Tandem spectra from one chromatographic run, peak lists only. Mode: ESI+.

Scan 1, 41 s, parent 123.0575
123.058 100
105.050 9
96.047 27
80.052 62
78.036 7

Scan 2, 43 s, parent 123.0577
123.056 100
96.044 16
80.994 7
80.052 79
78.039 8

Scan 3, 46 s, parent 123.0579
123.058 100
106.032 9
97.013 4
96.049 6
83.063 3
80.099 7
80.053 40
79.918 4
78.034 7

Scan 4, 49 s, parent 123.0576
123.057 92
116.999 7
106.033 8
96.048 17
91.957 10
80.078 3
80.052 100

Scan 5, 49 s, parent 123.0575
123.058 100
97.010 5
96.048 19
80.053 71
78.052 9
78.035 13

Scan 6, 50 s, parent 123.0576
123.056 100
105.073 8
105.043 6
96.045 7
80.053 62
78.037 10

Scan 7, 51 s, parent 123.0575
123.056 100
106.032 14
96.044 20
80.052 78
78.035 14

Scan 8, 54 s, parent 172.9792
153.948 5
148.966 6
144.946 8
141.044 9
138.988 8
134.945 9
117.017 8
112.957 7
107.956 7
106.980 5
102.971 12
99.007 6
97.104 8
97.000 11
90.905 6
86.981 8
86.944 5
84.963 100
81.037 9
80.999 11

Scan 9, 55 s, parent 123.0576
123.057 100
101.003 6
96.038 6
80.053 79
78.038 8

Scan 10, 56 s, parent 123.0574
123.057 100
106.032 8
95.063 6
80.054 64
78.039 7

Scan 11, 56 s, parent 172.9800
159.114 5
138.996 14
122.017 17
120.984 21
118.914 12
114.978 10
107.970 10
101.943 12
99.938 9
84.962 100
79.003 16

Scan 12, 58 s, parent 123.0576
123.059 100
96.045 5
80.092 3
80.051 64
78.037 18

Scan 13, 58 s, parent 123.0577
123.058 100
96.047 22
80.052 63
78.036 30

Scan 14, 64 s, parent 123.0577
123.059 100
96.046 7
81.057 6
80.052 51
78.036 10

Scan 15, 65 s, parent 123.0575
123.057 100
111.069 8
96.047 11
80.053 55
79.057 5

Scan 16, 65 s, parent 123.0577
123.057 86
97.011 2
96.045 7
80.052 100
78.035 14

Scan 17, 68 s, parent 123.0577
123.058 100
106.039 8
96.043 14
80.098 3
80.054 71
78.035 21

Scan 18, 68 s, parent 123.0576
123.058 100
121.030 7
103.993 3
96.048 10
80.053 85
78.040 4

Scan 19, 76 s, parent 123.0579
123.058 100
96.044 10
80.053 46
78.038 15

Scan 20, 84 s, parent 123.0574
123.058 100
116.003 8
96.044 21
80.052 37

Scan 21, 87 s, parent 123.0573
123.058 100
105.046 6
96.046 14
80.052 69
78.036 12

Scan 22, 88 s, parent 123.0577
123.058 100
106.027 4
96.047 22
80.052 37
78.036 13

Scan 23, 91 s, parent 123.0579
123.057 100
97.048 6
96.049 32
80.052 57
78.038 3

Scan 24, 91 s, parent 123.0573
123.056 89
96.040 3
80.606 3
80.052 100

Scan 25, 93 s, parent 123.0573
123.057 100
105.051 3
97.003 2
96.049 28
81.056 17
80.052 39

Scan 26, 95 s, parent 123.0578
123.058 100
106.033 15
96.049 9
80.053 59

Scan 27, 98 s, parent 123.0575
123.058 100
106.032 7
96.042 12
80.052 76
78.035 18

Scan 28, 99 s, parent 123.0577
123.057 100
108.048 15
96.045 21
80.053 98
78.037 24

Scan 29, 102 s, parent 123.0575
123.057 100
106.033 8
105.047 5
99.025 7
96.050 22
83.067 8
80.052 90
79.057 9
77.043 9

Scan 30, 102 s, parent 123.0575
123.057 100
97.009 6
96.047 22
81.056 4
80.054 58

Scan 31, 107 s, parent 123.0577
123.058 100
96.048 11
80.051 57
79.039 5

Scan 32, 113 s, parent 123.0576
123.058 100
96.045 3
81.059 11
80.051 42
78.038 25

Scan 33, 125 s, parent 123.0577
123.057 100
106.027 4
80.051 88
78.033 15

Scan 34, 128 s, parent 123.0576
123.058 100
120.984 5
96.051 9
80.052 65
78.881 8
78.036 3

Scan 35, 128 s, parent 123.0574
123.056 57
96.044 6
80.052 100
78.036 20

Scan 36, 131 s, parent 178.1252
178.126 29
159.965 4
158.971 6
155.936 7
135.105 8
131.976 5
128.955 6
120.877 4
120.055 7
119.050 49
116.980 9
107.059 5
99.007 7
95.050 6
95.011 8
93.071 7
92.060 7
91.056 100
84.962 25
79.023 5
77.002 8

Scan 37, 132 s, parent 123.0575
123.057 92
106.033 6
96.045 14
80.052 100
79.038 8

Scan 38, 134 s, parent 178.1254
178.126 21
161.015 2
149.029 2
148.980 1
145.098 2
122.027 1
119.051 33
117.941 2
104.968 2
97.940 2
95.064 2
95.014 6
93.072 2
92.063 6
91.057 100
86.009 3
84.956 2

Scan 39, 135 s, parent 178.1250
178.123 27
172.947 8
160.074 7
145.017 4
137.110 6
127.034 8
123.050 6
122.994 4
122.096 6
121.029 5
120.055 7
119.052 40
119.025 4
93.073 5
91.117 7
91.081 3
91.057 100

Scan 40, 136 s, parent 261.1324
261.136 100
233.071 15
230.032 11
218.097 21
210.123 10
200.100 11
193.038 13
187.060 15
173.015 12
155.069 10
149.109 16
137.013 17
133.929 11
131.052 14
126.092 6
116.061 16
114.061 16
107.047 14
105.049 17
103.058 14
102.970 8
97.068 19
89.954 9
84.084 17
80.047 19
77.042 10

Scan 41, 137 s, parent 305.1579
305.160 100
303.142 4
269.107 4
246.041 5
243.162 4
217.017 5
206.128 5
205.073 5
198.111 5
184.109 6
179.070 6
171.055 6
169.086 5
163.090 8
156.047 5
143.081 6
139.110 5
137.059 7
129.104 7
129.065 6
123.082 4
123.024 5
121.101 7
109.069 4
107.052 10
103.060 5
95.051 4
91.049 6

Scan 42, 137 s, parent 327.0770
327.074 6
248.123 6
247.119 70
245.097 4
215.097 6
201.049 4
200.069 4
189.093 4
175.078 29
174.073 5
158.055 3
155.989 3
149.074 9
147.085 3
135.056 16
134.050 100
133.066 9
131.056 4
128.058 3
113.071 7
108.070 28
107.061 11
106.057 5
105.046 9
98.098 4
82.035 5
81.047 9
79.056 4

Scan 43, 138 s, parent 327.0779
327.079 11
248.122 8
247.120 74
240.079 2
237.061 2
215.094 7
200.070 9
175.077 25
159.050 3
158.073 2
149.072 11
147.083 4
146.074 3
139.057 4
135.050 6
134.050 100
133.067 10
132.070 2
131.061 4
124.056 2
121.087 2
121.022 2
108.071 30
106.055 11
94.054 2
93.059 7
83.023 4
81.049 2

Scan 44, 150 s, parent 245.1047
245.107 37
230.076 6
215.057 11
210.016 8
205.131 6
177.061 5
175.072 7
173.085 9
173.059 100
172.074 7
172.055 9
171.066 14
168.152 7
158.051 8
145.064 26
144.059 7
135.057 7
134.998 8
124.114 9
124.089 7
118.056 16
115.013 10
91.061 10
85.067 9
79.058 10

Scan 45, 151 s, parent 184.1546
184.156 41
168.131 7
157.145 15
156.140 100
154.113 31
141.116 13
139.086 16
125.062 12
114.094 16
113.970 17
104.065 10
102.095 39
95.089 11
86.073 12
85.068 68
84.083 14
84.005 4
81.073 8
79.056 10

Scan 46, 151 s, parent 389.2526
389.252 37
387.237 44
387.189 9
329.254 11
289.094 9
275.199 12
270.930 10
242.118 10
217.082 11
206.135 22
205.133 100
201.169 9
195.013 10
184.079 12
180.128 16
178.122 45
172.016 10
171.017 20
153.009 15
152.940 9
140.146 16
139.039 9
137.096 10
135.081 14
129.072 11
85.030 15
81.039 11
79.057 16

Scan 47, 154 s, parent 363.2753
267.144 5
251.150 9
209.085 5
179.037 6
173.014 6
172.013 11
171.016 100
157.999 5
157.002 13
155.023 28
153.004 34
151.064 6
149.100 6
147.117 5
139.007 7
138.008 6
137.010 25
134.996 5
123.085 5
123.000 5
122.023 5
121.016 17
107.086 5
99.084 5
93.069 5
91.058 5
84.082 4
81.076 5

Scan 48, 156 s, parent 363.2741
363.269 10
361.188 4
193.044 4
183.095 4
173.012 6
172.014 6
171.016 100
156.999 13
156.021 8
155.021 46
153.006 25
138.988 8
138.013 5
137.089 4
137.009 26
123.081 8
121.104 9
121.015 16
118.999 8
111.077 4
107.088 8
101.062 4
95.088 7
93.039 4
85.071 4
79.057 3
79.022 5
75.030 8

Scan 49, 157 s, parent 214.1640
214.164 5
207.051 4
173.137 8
161.136 3
155.129 7
149.135 3
147.086 5
131.091 6
129.067 6
125.067 5
118.071 3
113.027 5
102.039 4
97.048 5
95.018 17
94.042 3
93.071 3
93.040 7
86.055 3
81.026 5
81.004 3
80.023 7
79.058 8
79.023 100
78.008 4
77.044 10
77.007 10
75.029 5

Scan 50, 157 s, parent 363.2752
363.274 9
267.143 4
253.153 7
252.152 5
251.150 5
199.115 5
172.996 5
172.017 10
171.016 100
157.000 21
156.020 4
155.110 4
155.020 53
154.984 7
153.006 26
151.056 3
149.066 4
147.119 3
138.988 10
137.010 34
121.015 24
113.059 3
104.983 7
93.040 4
85.069 3
85.031 3
82.072 4
79.027 3

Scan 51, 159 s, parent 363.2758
363.273 6
293.123 4
267.147 4
251.153 14
189.047 4
173.014 21
172.994 9
172.015 4
171.016 100
165.077 4
157.003 23
156.023 4
155.023 21
153.004 29
145.111 4
137.012 23
122.995 4
122.092 5
121.017 15
117.074 4
117.041 4
105.071 3
97.981 4
97.067 5
95.052 8
84.078 5
83.089 8
75.028 7

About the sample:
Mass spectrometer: maXis
Study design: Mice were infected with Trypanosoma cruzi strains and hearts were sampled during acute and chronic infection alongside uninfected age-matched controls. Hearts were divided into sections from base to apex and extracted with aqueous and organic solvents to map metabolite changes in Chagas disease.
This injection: run type: blank
Project: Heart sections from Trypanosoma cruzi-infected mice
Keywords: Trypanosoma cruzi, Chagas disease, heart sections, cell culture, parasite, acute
